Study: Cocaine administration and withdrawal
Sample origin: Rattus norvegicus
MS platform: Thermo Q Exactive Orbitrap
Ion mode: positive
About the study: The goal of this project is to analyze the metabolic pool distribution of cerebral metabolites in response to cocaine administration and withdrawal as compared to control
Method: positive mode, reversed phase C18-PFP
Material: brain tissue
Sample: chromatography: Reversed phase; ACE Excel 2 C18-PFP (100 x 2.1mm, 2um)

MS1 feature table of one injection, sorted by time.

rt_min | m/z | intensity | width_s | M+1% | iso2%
2.65 | 467.6 | 4.2e4 | 2 | - | -
2.65 | 775.9 | 3.5e4 | 3 | - | -
2.65 | 427.1 | 1.1e5 | 2 | - | -
2.65 | 209.2 | 5.9e4 | 6 | - | -
2.65 | 488.4 | 4.9e4 | 2 | - | -
2.65 | 468.8 | 4.9e4 | 2 | 45 | -
2.65 | 519.0 | 4.4e4 | 2 | - | -
2.65 | 872.3 | 4.3e4 | 3 | - | -
2.65 | 557.5 | 3.9e4 | 3 | - | -
2.65 | 224.2 | 3.7e4 | 8 | - | -
2.65 | 173.1 | 3.6e4 | 8 | - | -
2.65 | 468.0 | 3.1e4 | 3 | - | -
2.65 | 320.1 | 3.0e4 | 3 | - | -
2.66 | 853.2 | 1.4e5 | 1 | 26 | -
2.66 | 195.9 | 1.2e5 | 8 | - | -
2.66 | 524.0 | 6.3e4 | 7 | - | -
2.66 | 966.3 | 5.0e4 | 3 | - | -
2.66 | 375.2 | 4.8e4 | 2 | - | -
2.66 | 834.6 | 4.4e4 | 4 | - | -
2.66 | 670.8 | 4.2e4 | 3 | - | -
2.66 | 691.7 | 3.4e4 | 2 | - | -
2.67 | 526.1 | 5.8e4 | 4 | - | -
2.67 | 622.8 | 4.6e4 | 4 | - | -
2.67 | 765.8 | 4.4e4 | 5 | - | -
2.67 | 657.2 | 3.8e4 | 2 | - | -
2.67 | 558.4 | 3.2e4 | 4 | - | -
2.67 | 248.2 | 2.9e4 | 2 | - | -
2.67 | 267.3 | 6.4e4 | 2 | - | -
2.67 | 765.3 | 5.6e4 | 2 | - | -
2.67 | 783.4 | 2.9e4 | 4 | - | -
2.67 | 786.8 | 2.9e4 | 3 | - | -
2.68 | 627.6 | 1.3e5 | 3 | 48 | -
2.68 | 403.3 | 4.9e4 | 5 | - | -
2.68 | 279.2 | 3.9e4 | 8 | - | -
2.68 | 381.4 | 3.4e4 | 2 | - | -
2.68 | 391.1 | 3.1e4 | 4 | - | -
2.69 | 651.0 | 1.0e5 | 2 | 29 | -
2.69 | 502.3 | 5.6e4 | 4 | - | -
2.69 | 674.3 | 5.3e4 | 2 | - | -
2.69 | 565.4 | 4.8e4 | 2 | - | -
2.69 | 262.1 | 4.1e4 | 2 | - | -
2.69 | 177.1 | 3.7e4 | 3 | - | -
2.69 | 449.8 | 7.6e4 | 1 | - | -
2.69 | 451.5 | 3.8e4 | 3 | - | -
2.70 | 722.2 | 1.2e5 | 2 | - | -
2.70 | 384.2 | 7.7e4 | 3 | - | -
2.70 | 212.2 | 6.2e4 | 2 | - | -
2.70 | 183.1 | 5.4e4 | 10 | - | -
2.70 | 581.8 | 4.8e4 | 3 | - | -
2.70 | 367.2 | 4.0e4 | 4 | - | -
2.70 | 588.6 | 3.1e4 | 7 | - | -
2.70 | 614.5 | 3.0e4 | 3 | - | -
2.71 | 243.2 | 1.1e5 | 4 | 20 | -
2.71 | 344.0 | 9.3e4 | 2 | - | -
2.71 | 231.6 | 6.6e4 | 2 | - | -
2.71 | 368.9 | 6.4e4 | 3 | - | -
2.71 | 587.9 | 6.1e4 | 2 | - | -
2.71 | 723.6 | 5.8e4 | 2 | - | -
2.71 | 259.8 | 5.0e4 | 3 | - | -
2.71 | 231.1 | 4.8e4 | 4 | - | -
2.71 | 932.8 | 4.8e4 | 3 | - | -
2.71 | 346.0 | 4.8e4 | 3 | - | -
2.71 | 369.9 | 4.2e4 | 2 | - | -
2.71 | 329.9 | 3.6e4 | 3 | - | -
2.71 | 273.2 | 3.6e4 | 4 | - | -
2.71 | 770.6 | 3.4e4 | 7 | - | -
2.71 | 705.6 | 3.3e4 | 6 | - | -
2.71 | 815.6 | 3.2e4 | 3 | - | -
2.71 | 644.5 | 3.0e4 | 5 | - | -
2.71 | 367.9 | 9.0e4 | 2 | - | -
2.71 | 156.2 | 8.2e4 | 2 | - | -
2.71 | 896.9 | 6.4e4 | 2 | - | -
2.71 | 349.9 | 6.2e4 | 2 | - | -
2.71 | 233.2 | 5.1e4 | 2 | - | -
2.71 | 230.5 | 4.8e4 | 2 | - | -
2.71 | 856.9 | 4.6e4 | 5 | - | -
2.71 | 232.1 | 4.0e4 | 4 | - | -
2.71 | 726.7 | 3.8e4 | 3 | 66 | -
2.71 | 849.6 | 3.4e4 | 2 | - | -
2.71 | 858.4 | 3.1e4 | 7 | - | -
2.71 | 503.7 | 3.0e4 | 3 | - | -
2.71 | 380.0 | 2.9e4 | 2 | - | -
2.72 | 597.9 | 9.7e4 | 2 | - | -
2.72 | 348.1 | 6.0e4 | 3 | - | -
2.72 | 577.9 | 5.9e4 | 4 | - | -
2.72 | 313.1 | 5.4e4 | 3 | - | -
2.72 | 851.6 | 5.4e4 | 3 | - | -
2.72 | 856.0 | 4.8e4 | 3 | - | -
2.72 | 529.2 | 4.4e4 | 4 | - | -
2.72 | 769.6 | 4.0e4 | 4 | - | -
2.72 | 820.4 | 3.8e4 | 2 | 47 | -
2.72 | 621.9 | 3.5e4 | 3 | - | -
2.72 | 822.8 | 3.0e4 | 4 | - | -
2.72 | 855.1 | 2.9e4 | 3 | - | -
2.73 | 931.5 | 1.4e5 | 2 | 38 | -
2.73 | 331.1 | 3.8e4 | 3 | - | -
2.73 | 747.9 | 3.6e4 | 2 | - | -
2.73 | 511.7 | 3.5e4 | 4 | - | -
2.73 | 802.7 | 3.0e4 | 2 | - | -
2.73 | 466.4 | 7.2e4 | 2 | - | -
